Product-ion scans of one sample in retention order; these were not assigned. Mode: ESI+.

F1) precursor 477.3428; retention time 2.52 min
LARGE (20-100%)	458.2464,446.7341,441.2293,440.9243,440.1642,427.4500,420.2119,387.1299,385.0305,356.9814,343.1523,330.7994,315.9974,309.1274,298.1920,292.8220,291.0779,253.0441,244.0789,234.8637,110.9757

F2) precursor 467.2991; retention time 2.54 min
LARGE (20-100%)	465.1469,451.1271,425.1085,380.2238,378.0387,359.2519,351.0439,337.8940,322.0818,319.1106,294.1344,292.2503,285.1306,267.1591,260.0778,251.1202,249.1126,221.8694,176.9725,138.0910,99.9813,86.9120

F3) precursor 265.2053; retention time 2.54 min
LARGE (20-100%)	263.1319,251.1486,250.0713,245.0685,242.0750,235.0589,205.0610,205.0297,201.0830,193.0824,189.0870,176.0314,169.1045,159.1145,157.9870,145.0652,137.1294,119.0858,80.0258
SMALL (0-20%)	247.7264,108.9663

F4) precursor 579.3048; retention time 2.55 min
LARGE (20-100%)	577.2049,472.1637,467.1943,467.1660,436.3362,434.9367,419.1236,415.1421,409.0863,401.1607,365.0681,365.0186,363.0218,361.9875,355.0892,292.1211,235.0894,227.9207,181.0455,132.1222,114.1017,114.0783

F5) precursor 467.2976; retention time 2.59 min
LARGE (20-100%)	464.4732,463.7274,421.2199,421.1505,392.9378,390.2603,381.0817,377.1223,352.1818,347.6892,339.0983,328.2206,281.0797,233.1440,230.1550,217.9187,158.9012,153.1306,140.0668,132.0993,129.1069,128.8899

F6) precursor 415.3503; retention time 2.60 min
LARGE (20-100%)	413.2021,413.1205,395.1061,364.0959,357.1919,353.2991,353.1682,343.0707,341.2304,333.0687,313.2058,291.0915,266.1648,251.1044,245.0404,226.9694,221.1333,219.0127,213.0440,135.9111,115.0302,89.0602

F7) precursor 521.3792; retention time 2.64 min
LARGE (20-100%)	476.9357,448.9994,446.7508,442.2747,431.7761,413.1326,360.2141,359.1122,344.2990,323.0215,319.8502,307.1051,304.0824,270.0907,259.9975,257.0925,251.1233,217.1028,194.9985,147.0634,145.0555,139.0818

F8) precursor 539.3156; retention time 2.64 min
LARGE (20-100%)	537.2220,516.3166,507.5110,498.9189,495.1217,478.9802,460.0668,452.1629,358.1363,354.0138,351.8345,254.1276,253.8549,250.9719,243.1131,221.9612,207.0975,194.0383,181.0428,167.0749,161.0958,112.9906

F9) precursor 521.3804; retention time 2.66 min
LARGE (20-100%)	519.1357,514.4014,507.5065,504.8698,452.1798,390.9760,377.0373,370.8771,334.7630,326.7622,295.1213,265.1043,258.1432,255.2295,248.0960,227.1642,227.1013,222.9881,211.0910,167.0724,163.0564,101.0665

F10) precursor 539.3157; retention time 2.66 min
LARGE (20-100%)	537.2339,532.5559,501.5267,501.2326,498.5012,482.5446,447.1505,439.1002,380.1151,375.0771,367.1733,345.1122,316.1494,307.7644,299.1341,281.0129,266.1096,253.0788,226.9304,214.0878,137.0781,105.0333

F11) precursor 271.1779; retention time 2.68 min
LARGE (20-100%)	269.1659,269.1072,247.0283,237.0120,234.0591,229.0172,222.9969,220.2126,215.9872,213.0380,211.0620,210.8857,193.1246,190.9519,169.1619,169.0610,148.9757,119.0835,113.9592,93.0355,83.0403

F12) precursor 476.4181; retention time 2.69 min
LARGE (20-100%)	461.2782,460.2786,459.2785,440.1137,429.3441,396.1190,392.2200,327.1990,223.1425,220.9603,147.0368,120.0779
SMALL (0-20%)	473.6603,469.7235,460.9333,430.1566,420.2360,383.0649,331.0417,323.2073,223.7790,140.0714

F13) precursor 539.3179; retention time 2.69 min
LARGE (20-100%)	537.2079,520.2254,512.8002,501.2145,480.4791,478.0659,462.2157,426.1917,381.9714,337.9046,336.1330,335.9397,320.0956,316.0573,314.0054,310.2336,295.9934,281.1395,270.0873,181.1176,175.0348,155.1165

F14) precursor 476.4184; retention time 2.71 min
LARGE (20-100%)	460.2831,459.2764,433.3483,433.0460,377.1413,327.2045,309.1846,265.1727,239.0750,192.9449
SMALL (0-20%)	416.1751,415.2704,392.1214,391.0544,354.2307,353.2221,291.1252,277.9126,251.0222,241.0325,177.1126,133.0866

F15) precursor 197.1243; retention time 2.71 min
LARGE (20-100%)	195.1319,186.0511,178.8460,154.9653,150.0925,148.0325,135.0867,133.0866,88.0154

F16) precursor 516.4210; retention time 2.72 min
LARGE (20-100%)	500.2927,500.2527,499.2740,469.1070,369.0359,349.1931,331.1683,313.0506,289.1594,283.1504,279.1247,276.9548,195.0734,177.1100,139.0395
SMALL (0-20%)	461.1383,196.9141

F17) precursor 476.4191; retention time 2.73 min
LARGE (20-100%)	469.5042,461.2866,460.2873,459.2790,444.3026,438.2919,432.7030,419.7268,400.9974,395.1300,349.1452,325.1709,320.0959,319.7756,314.9267,309.1869,267.1494,265.1563,219.1188,186.1979,175.1034,136.0759

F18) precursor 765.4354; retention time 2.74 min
LARGE (20-100%)	675.1522,661.1832,648.2213,632.5620,614.6697,602.2084,539.1888,538.1266,499.1947,489.1366,454.9854,449.1388,435.0862,434.9533,393.1865,363.1052,334.1009,277.1241,249.1126,243.9951,215.1081,209.7519

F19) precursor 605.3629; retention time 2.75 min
LARGE (20-100%)	603.7327,603.5322,603.2128,602.7132,602.2133,551.1655,512.7376,507.2960,483.7037,483.1481,483.0869,462.1135,435.1234,393.0325,381.0817,369.2122,228.1099,227.0773,209.1183,205.0867,158.9990,149.0585

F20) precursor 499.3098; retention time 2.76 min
LARGE (20-100%)	497.2334,496.2914,496.1802,469.5084,459.1072,438.2252,421.1791,399.1069,330.1050,323.1325,310.1532,286.1159,281.1097,201.0604,157.0580,153.0592,153.0173,137.0269,133.0845,116.8814,115.0515,110.0344

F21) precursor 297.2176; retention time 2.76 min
LARGE (20-100%)	282.1348,279.1389,267.0908,257.2441,253.1061,240.2365,237.0928,226.0919,225.0924,217.1176,211.0774,208.0694,199.0790,194.9652,194.0661,188.0132,181.0482,156.8960,142.0660,132.0558,102.0933,101.1146

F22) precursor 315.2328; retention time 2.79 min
LARGE (20-100%)	313.1668,305.1032,301.1678,297.1533,295.1519,285.0564,279.1347,273.0811,253.0723,241.1191,219.1009,211.0759,207.1318,204.1188,199.0845,196.9761,189.0430,184.8886,171.1188,161.0603,149.0583,83.0530

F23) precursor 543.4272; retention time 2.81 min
LARGE (20-100%)	541.2614,541.1818,522.7203,508.1074,468.9006,456.1616,434.2978,389.0938,384.3436,347.1144,331.1541,325.1744,261.0573,229.9196,181.0856,176.9989,167.1315,167.0775,165.0596,130.9355,129.0571,86.9640

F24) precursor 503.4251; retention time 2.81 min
LARGE (20-100%)	416.9616,415.2586,406.6911,398.2448,361.1362,350.0975,309.1868,289.0954,288.1928,283.1819,283.1182,265.1627,262.2836,251.0350,239.0906,221.1414,210.9263,177.1115,149.0511,133.0831,131.0817,98.9732

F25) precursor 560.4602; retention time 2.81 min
LARGE (20-100%)	555.2651,545.2999,544.3049,543.3028,528.2530,455.0574,331.1541,319.1389,304.9575,299.9882,294.0115,281.1497,276.0122,241.0822,238.9552,232.9890,181.0503,173.0819,161.0024,155.0769,130.9970,98.9752

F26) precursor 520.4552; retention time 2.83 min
LARGE (20-100%)	505.3394,505.3036,504.3062,503.3074,459.2676,443.2336,400.9933,351.0923,309.1938,300.8677,291.1085,279.1050,278.1683,268.0769,265.1636,239.0813,235.9413,221.1350,219.1004,189.0951,177.1128,133.0840

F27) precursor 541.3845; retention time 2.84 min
LARGE (20-100%)	539.2652,519.5181,514.1533,511.6073,510.0132,508.0042,506.1672,505.9702,503.2170,496.1406,492.0274,477.8792,433.9661,340.1067,302.2256,237.1225,231.9909,225.0576,223.0892,199.0706,181.0460,114.0336

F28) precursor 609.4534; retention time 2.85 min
LARGE (20-100%)	607.3851,606.3674,596.4017,583.7097,545.7227,526.5302,521.9971,501.0410,459.0984,450.1638,439.0882,418.7569,413.2781,392.9495,367.1770,325.1994,303.0874,282.7031,267.1492,244.0664,152.0441,95.9307

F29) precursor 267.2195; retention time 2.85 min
LARGE (20-100%)	265.1723,265.1379,265.1031,249.1407,249.1030,231.0976,228.9972,221.0343,218.9832,207.0975,189.0403,182.1152,146.0205,133.0339,131.0721,128.1523,128.0599,126.0124,116.0696
SMALL (0-20%)	242.9796,117.8578

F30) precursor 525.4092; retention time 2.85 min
LARGE (20-100%)	488.1290,470.7809,467.1915,407.0883,386.0500,358.0158,341.0062,339.1825,319.0500,313.0789,287.8584,286.9072,283.1550,261.0540,241.8241,239.0320,238.0701,236.1583,219.0980,181.0454,167.0697,123.0394

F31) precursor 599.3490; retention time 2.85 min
LARGE (20-100%)	552.0297,551.1465,496.5705,484.0580,475.1817,444.2057,371.1146,353.1756,352.1742,337.1115,325.1133,301.1057,295.0666,267.1194,263.0930,246.9033,207.0288,205.0495,189.0814,175.9917,129.1000,114.1016

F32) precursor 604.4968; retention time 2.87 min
LARGE (20-100%)	588.3231,587.3251,305.1609,167.0679
SMALL (0-20%)	598.3179,589.3768,581.9661,548.1285,544.2892,499.2834,481.2692,405.1954,306.1713,261.1389,245.1307,243.1038,221.1320,203.1082,182.1797,173.0714,168.0717,155.0819

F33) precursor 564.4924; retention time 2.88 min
LARGE (20-100%)	561.3487,548.3397,547.3341,521.1838,441.2710,436.0701,418.0935,376.0373,329.8302,325.0237,323.1432,311.3703,308.0682,295.0564,281.0863,275.1731,273.0188,257.9865,255.1500,255.0166,221.1315,205.9852

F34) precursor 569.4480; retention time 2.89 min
LARGE (20-100%)	567.1057,566.3526,566.2910,559.0885,549.3242,519.5003,492.6679,479.1287,466.0658,445.0327,403.0445,393.1708,309.1275,251.9945,205.0497,197.0824,197.0099,191.0676,181.0483,155.9653,155.0919,149.0561

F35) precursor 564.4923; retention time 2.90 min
LARGE (20-100%)	561.1558,549.3268,548.3294,547.3295,505.1172,494.1265,459.3047,458.2381,407.0125,319.0041,318.0098,309.0226,231.1190,222.1364,220.1303,215.0440,205.0469,170.0069,157.8221,138.0607,136.9874,133.0868

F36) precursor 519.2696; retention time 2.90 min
LARGE (20-100%)	516.1588,515.1657,503.2977,471.1829,441.1251,438.6712,431.1235,430.0710,407.8117,380.4335,343.1078,291.0102,283.0548,259.9431,256.9778,251.0131,247.0537,238.9615,199.0651,196.9987,189.0405,138.0607

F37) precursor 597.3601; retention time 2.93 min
LARGE (20-100%)	548.1664,527.6226,517.1268,457.0507,455.3805,417.1499,405.1722,374.0763,361.1593,343.2627,329.9390,297.1110,294.0220,268.9902,267.0943,249.1114,218.0952,193.0890,181.0485,136.8384,115.0517,107.0495

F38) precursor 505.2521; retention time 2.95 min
LARGE (20-100%)	503.2350,503.1145,502.3382,444.1785,413.2581,406.9481,396.2620,355.1455,327.1005,323.1183,277.0876,265.1465,224.9147,213.1832,209.1500,192.1390,191.1528,153.9788,143.1139,139.9820,133.0455,131.0426

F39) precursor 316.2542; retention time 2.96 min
LARGE (20-100%)	314.2103,307.1924,307.1680,305.1524,300.1365,297.1313,287.0861,284.0934,282.1215,281.9143,277.0446,273.1133,271.0858,263.1416,261.1346,253.0853,239.1460,225.0908,219.1205,182.0616,153.0491,145.0197

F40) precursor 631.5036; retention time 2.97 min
LARGE (20-100%)	629.3121,628.1408,615.1284,613.3285,606.5324,592.6470,575.2036,570.0613,537.1254,524.0815,502.6548,491.0526,462.1734,460.0285,372.6919,354.0551,350.9134,329.1008,256.0695,256.0344,178.1178,120.0802

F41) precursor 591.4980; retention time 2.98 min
LARGE (20-100%)	588.0783,576.3495,558.2511,549.0468,485.6574,442.9991,417.0812,390.1150,371.0152,346.6994,331.1325,322.0533,309.2079,270.0418,259.1352,231.0857,221.1364,197.0824,177.1114,140.0739,133.0842,124.0591

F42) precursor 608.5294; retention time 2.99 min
LARGE (20-100%)	592.3598,591.3623,571.1928,495.1177,441.2714,404.0594,349.1454,315.1528,276.1975,265.1693,181.0486,177.1163,133.0843
SMALL (0-20%)	502.1645,376.0260,364.1526,351.2156,331.8282,307.1437,278.0856,244.0698,138.1075

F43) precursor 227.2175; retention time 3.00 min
LARGE (20-100%)	209.1528,209.0925,193.0890,191.1452,189.0597,174.0650,173.1317,171.8304,169.1544,169.1234,167.1432,163.9394,161.9051,149.1339,144.0199,135.0798,127.1109,123.0844,113.9657,109.1036,109.0786,99.0406

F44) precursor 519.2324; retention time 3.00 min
LARGE (20-100%)	517.1828,516.1918,502.0976,476.1456,457.5526,453.0353,441.4511,428.1169,405.3043,389.1569,380.1542,373.2070,343.0967,331.0856,281.0665,235.9904,190.9989,181.0536,174.0283,160.1251,120.0802,115.9562

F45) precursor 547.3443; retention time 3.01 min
LARGE (20-100%)	545.2164,544.7106,544.2044,543.9586,527.9883,526.9875,487.1938,418.2242,396.0643,391.1378,282.9913,277.0316,269.0493,267.1597,227.1165,189.0981,182.0537,167.1060,156.0425,133.0823,123.0418,98.9753

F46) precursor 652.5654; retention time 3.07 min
LARGE (20-100%)	650.3508,636.3926,635.3876,555.5749,509.5529,467.7684,417.5000,399.1031,389.1215,360.2333,326.9891,313.0898,309.2185,309.1825,285.1341,265.1758,221.1381,211.8811,199.0960,177.1119,133.0891,128.0691

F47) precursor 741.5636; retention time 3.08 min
LARGE (20-100%)	739.3222,738.4396,738.0838,721.4097,710.8041,704.0460,697.9088,673.0399,664.2982,612.1520,574.2025,568.2770,417.1060,394.9761,352.2083,335.1765,323.0721,299.1793,289.1093,286.1330,222.1454,185.2002

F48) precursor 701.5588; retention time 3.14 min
LARGE (20-100%)	699.2339,681.3969,681.3346,603.2115,600.7107,596.2179,571.3357,557.6077,552.0118,503.1907,489.0577,472.2072,457.1911,453.1074,355.1270,333.0473,302.1325,291.0511,265.2083,209.0092,205.0441,181.0483

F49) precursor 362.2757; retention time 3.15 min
LARGE (20-100%)	360.1909,359.6709,351.2455,351.1985,342.6878,309.0332,307.0113,295.0464,284.0970,275.3022,260.0555,250.0853,225.1417,223.0745,210.1124,197.1105,182.0483,177.8154,167.0674,134.0872,133.0846,98.9891

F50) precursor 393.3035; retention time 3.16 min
LARGE (20-100%)	391.2282,383.7278,382.7272,382.2182,373.2570,355.3407,349.1863,337.2435,318.1660,274.1347,252.7247,252.1243,232.1305,231.1251,211.1002,190.9577,186.0921,174.0834,165.0802,162.0647,155.0721,125.0985

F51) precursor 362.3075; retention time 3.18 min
LARGE (20-100%)	351.2082,345.1602,321.0474,317.0851,315.6971,310.0869,309.1941,307.1926,283.1687,272.1420,265.1646,264.1595,253.1424,222.1009,221.1389,209.1530,199.1227,167.0674,162.0647,147.0395,133.0839,102.0652

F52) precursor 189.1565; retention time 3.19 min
LARGE (20-100%)	187.0679,172.1010,171.1270,171.1020,169.1183,153.0906,150.9619,149.9636,142.9307,126.9704,125.9903,125.0954,111.0806,97.9663,97.1076,92.9474
SMALL (0-20%)	126.9412

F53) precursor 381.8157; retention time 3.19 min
LARGE (20-100%)	379.2083,379.1618,373.7136,373.2147,370.7357,362.2194,359.6936,353.1312,320.1852,276.1537,254.1406,250.0778,249.2604,248.1245,241.0546,232.1336,219.1219,199.1241,197.1161,196.1033,166.0941,133.0913

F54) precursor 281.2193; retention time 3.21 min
LARGE (20-100%)	268.0925,265.2536,259.9560,245.1590,243.0916,238.1840,235.0896,229.0396,219.1307,210.8918,203.0517,199.0736,187.1304,187.1056,185.0486,163.1481,158.9766,147.0877,133.0639,121.0284,109.0516,107.0528

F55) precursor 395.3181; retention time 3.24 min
LARGE (20-100%)	393.6950,393.2456,385.2375,384.7300,384.2285,373.2337,361.9156,351.1856,333.1487,298.1678,276.1577,275.1963,243.1442,235.1108,232.1243,210.1139,210.0834,155.0695,144.0800,137.0618,136.0458,121.9275

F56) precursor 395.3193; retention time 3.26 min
LARGE (20-100%)	393.2141,392.7368,387.2044,384.7261,384.2306,379.8941,377.1997,373.2299,371.1110,342.1979,323.1147,298.6767,298.1749,281.0731,254.1373,243.1477,235.1871,232.1365,213.1602,210.1180,188.1034,175.0929

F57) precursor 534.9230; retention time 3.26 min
LARGE (20-100%)	532.3127,531.8217,515.2368,503.2796,491.7761,487.9799,487.1495,479.3158,475.5681,474.1286,457.2290,393.2062,390.1661,360.1539,305.1567,282.0246,269.0716,221.1499,199.0622,155.0695,139.0420,119.0837

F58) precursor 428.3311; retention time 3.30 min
LARGE (20-100%)	426.7196,426.2436,425.7448,418.2322,417.7411,417.2363,409.2756,409.1951,396.8763,392.1930,378.1163,371.2530,365.8061,307.2448,301.1613,294.1277,286.1228,229.0516,195.1221,188.1061,185.1054,127.1094

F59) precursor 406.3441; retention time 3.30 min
LARGE (20-100%)	393.8971,389.1754,387.2437,375.2309,375.0851,371.2185,360.1918,353.2134,349.1602,310.1955,280.0334,250.0777,221.1373,212.0607,209.0465,207.1206,199.1241,194.0717,177.1091,168.1028,161.0631,133.0868

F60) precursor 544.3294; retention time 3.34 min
LARGE (20-100%)	512.1658,498.9992,496.1808,451.1441,343.1077,311.0967,255.0167,249.0750,243.1257,223.0744,209.1040,207.1005,206.0824,199.0609,185.0807,182.0551,181.0494,143.1329,137.0595,133.0616,125.0628,96.0516

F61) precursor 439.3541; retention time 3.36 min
LARGE (20-100%)	437.2476,435.2232,428.7594,428.2652,425.1989,379.0880,373.1724,313.0797,305.0237,276.2140,276.1578,255.1470,254.1373,243.1536,233.0785,188.1115,187.9533,181.0723,177.1076,166.0889,131.0791,125.0451

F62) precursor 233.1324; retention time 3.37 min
LARGE (20-100%)	231.1675,231.0646,211.1374,209.0638,203.0602,193.1000,180.0882,172.9355,170.0095,160.1201,158.9665,157.0931,144.0939,132.0056,115.0858,113.9594,113.0563,105.0681

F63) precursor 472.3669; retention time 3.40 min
LARGE (20-100%)	470.7770,470.7360,470.2815,469.7709,462.2733,461.7614,461.2629,430.2274,425.1045,421.0120,416.8580,411.0729,391.2281,383.0499,288.0579,264.0882,232.1366,231.0616,210.1065,163.8604,144.0772,123.1146

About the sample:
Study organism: Homo sapiens
Acquired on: maXis
Title: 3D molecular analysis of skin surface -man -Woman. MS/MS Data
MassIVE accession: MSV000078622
